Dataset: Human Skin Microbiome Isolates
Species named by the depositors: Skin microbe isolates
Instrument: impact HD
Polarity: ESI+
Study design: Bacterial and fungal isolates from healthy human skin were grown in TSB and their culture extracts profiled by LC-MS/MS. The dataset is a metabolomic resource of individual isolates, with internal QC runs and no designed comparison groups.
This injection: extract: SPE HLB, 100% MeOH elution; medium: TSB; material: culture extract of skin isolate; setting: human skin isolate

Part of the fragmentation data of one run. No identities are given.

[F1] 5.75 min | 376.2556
minor (up to 10%): 91.022, 120.061, 130.979, 138.065, 157.080, 160.097, 171.095, 185.113, 230.135, 249.148, 376.253. moderate (10 to 40%): 86.029, 117.043, 131.060, 146.079. major (over 40%): 119.058, 145.077, 159.094.

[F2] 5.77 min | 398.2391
minor (up to 10%): 131.057, 283.251, 396.202. major (over 40%): 398.238.

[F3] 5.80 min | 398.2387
minor (up to 10%): 84.011, 159.101, 272.139, 283.247. moderate (10 to 40%): 311.284. major (over 40%): 398.238.

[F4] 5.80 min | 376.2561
minor (up to 10%): 118.047, 131.061, 146.079, 160.096, 173.075, 187.127, 230.141, 301.117, 374.298, 376.258. moderate (10 to 40%): 86.028, 117.043, 120.062, 133.076, 159.093, 204.156. major (over 40%): 119.058, 145.077.

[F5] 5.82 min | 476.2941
minor (up to 10%): 105.006, 138.996, 149.025, 195.063, 245.048, 251.031, 307.099, 308.098, 311.278, 363.163, 364.160, 418.213, 419.214, 420.228, 421.235, 474.365. moderate (10 to 40%): 474.278. major (over 40%): 476.293.

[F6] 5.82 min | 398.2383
minor (up to 10%): 119.058, 131.060, 159.092, 283.247, 312.284. moderate (10 to 40%): 311.284. major (over 40%): 398.239.

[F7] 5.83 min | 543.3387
minor (up to 10%): 151.050, 232.115, 233.113, 279.146, 311.288, 321.175, 322.171, 323.169, 351.170, 396.255, 398.239, 409.241, 487.279, 488.276, 541.324. moderate (10 to 40%): 408.239. major (over 40%): 407.234, 543.339.

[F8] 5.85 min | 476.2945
minor (up to 10%): 251.032, 252.037, 277.126, 305.160, 307.096, 346.147, 363.161, 364.165, 400.200, 418.216, 419.220, 420.230, 421.234. moderate (10 to 40%): 474.279. major (over 40%): 476.294.

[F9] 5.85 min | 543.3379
minor (up to 10%): 151.050, 232.114, 256.246, 266.135, 279.140, 311.284, 321.167, 322.174, 396.248, 398.232, 409.241, 487.271, 488.275, 540.533, 541.320. moderate (10 to 40%): 408.239. major (over 40%): 407.235, 543.339.

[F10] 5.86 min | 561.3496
minor (up to 10%): 236.110, 389.233, 417.229, 505.290, 559.383, 559.516. major (over 40%): 561.350.

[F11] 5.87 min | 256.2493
minor (up to 10%): 74.027, 81.037, 100.046, 103.064, 107.054, 116.078, 130.097, 144.114, 155.036, 158.131, 172.148, 183.034, 195.092, 200.179, 229.048. moderate (10 to 40%): 88.044, 102.061. major (over 40%): 256.249.

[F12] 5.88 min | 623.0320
minor (up to 10%): 289.931, 331.943, 333.941, 351.951, 353.948, 373.957, 457.979, 478.984. moderate (10 to 40%): 393.964, 413.970, 415.965, 455.983, 475.989, 477.986, 541.008, 558.015. major (over 40%): 540.004, 623.032.

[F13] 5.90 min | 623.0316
minor (up to 10%): 269.925, 287.937, 289.930, 290.916, 351.951, 373.957, 457.981, 541.005. moderate (10 to 40%): 331.944, 393.963, 413.970, 415.966, 455.983, 475.989, 477.985, 558.015. major (over 40%): 540.004, 623.032.

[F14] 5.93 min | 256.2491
minor (up to 10%): 71.050, 74.026, 83.053, 85.034, 102.061, 109.073, 116.079, 130.098, 130.975, 144.114, 155.038, 158.132, 229.046. moderate (10 to 40%): 88.044. major (over 40%): 256.249.

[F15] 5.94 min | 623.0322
minor (up to 10%): 125.965, 287.936, 289.931, 351.953, 353.947, 373.957, 457.979, 541.008. moderate (10 to 40%): 331.943, 393.964, 413.971, 415.967, 455.984, 475.990, 477.985, 558.014. major (over 40%): 540.004, 623.032.

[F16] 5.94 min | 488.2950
minor (up to 10%): 358.155, 432.231, 433.234, 434.244. major (over 40%): 488.295.

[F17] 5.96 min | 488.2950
minor (up to 10%): 163.087, 211.127, 358.154, 360.175, 379.183, 432.229, 433.232, 434.246. major (over 40%): 488.294.

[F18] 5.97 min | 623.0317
minor (up to 10%): 287.935, 289.931, 290.915, 291.927, 331.942, 351.952, 395.960, 457.976, 541.006. moderate (10 to 40%): 393.963, 413.971, 415.967, 455.984, 475.990, 477.986, 558.016. major (over 40%): 540.004, 623.031.

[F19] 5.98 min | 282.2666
moderate (10 to 40%): 109.072, 139.086. major (over 40%): 69.035, 81.037, 83.053, 93.039, 95.055, 97.035, 97.071, 100.045, 107.056, 111.052, 114.063, 121.074, 135.091, 149.109, 240.253, 282.266.

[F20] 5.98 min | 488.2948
minor (up to 10%): 229.140, 311.283, 358.151, 433.236, 434.242. moderate (10 to 40%): 432.229. major (over 40%): 488.294.

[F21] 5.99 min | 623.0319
minor (up to 10%): 289.932, 290.916, 331.944, 333.938, 353.948, 457.980, 478.985, 541.004. moderate (10 to 40%): 351.952, 393.964, 413.971, 415.967, 455.982, 475.989, 477.986, 558.015. major (over 40%): 540.004, 623.032.

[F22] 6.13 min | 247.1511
minor (up to 10%): 83.026, 98.029, 107.032, 172.089. moderate (10 to 40%): 120.054, 125.060, 148.063, 154.050, 165.091. major (over 40%): 124.060.

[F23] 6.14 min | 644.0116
minor (up to 10%): 119.056, 255.214, 256.228, 311.279. moderate (10 to 40%): 283.252, 284.256, 640.393, 644.006. major (over 40%): 641.408, 642.414.

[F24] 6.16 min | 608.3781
minor (up to 10%): 380.198, 436.267, 552.312. moderate (10 to 40%): 255.218, 407.232. major (over 40%): 608.376.

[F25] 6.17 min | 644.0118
minor (up to 10%): 311.282, 640.404. moderate (10 to 40%): 283.249. major (over 40%): 641.405, 642.412.

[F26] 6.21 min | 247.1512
minor (up to 10%): 70.031, 83.028, 98.029, 165.092, 172.091. moderate (10 to 40%): 107.031, 120.054, 148.063, 154.050. major (over 40%): 124.061.

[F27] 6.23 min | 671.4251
minor (up to 10%): 151.051, 279.143, 284.254, 312.288, 362.211, 409.244, 615.364, 616.373, 668.624, 669.403, 669.619. moderate (10 to 40%): 283.251, 311.284, 361.211, 408.239. major (over 40%): 360.206, 407.234, 671.425.

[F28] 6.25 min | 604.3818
minor (up to 10%): 474.245, 492.254, 546.302, 547.304, 548.316, 549.321, 550.327. moderate (10 to 40%): 602.366. major (over 40%): 604.382.

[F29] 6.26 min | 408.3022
minor (up to 10%): 94.999, 137.053, 207.136, 222.162, 248.147, 301.104. moderate (10 to 40%): 80.985, 93.994, 108.013, 122.030, 136.048, 150.065, 164.084, 178.097, 192.116, 206.131, 251.164. major (over 40%): 250.162.

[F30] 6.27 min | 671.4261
minor (up to 10%): 151.052, 279.143, 284.257, 312.287, 362.211, 376.190, 450.258, 604.376, 668.618, 669.410, 669.626. moderate (10 to 40%): 283.250, 311.284, 361.209, 408.239. major (over 40%): 360.206, 407.234, 671.424.
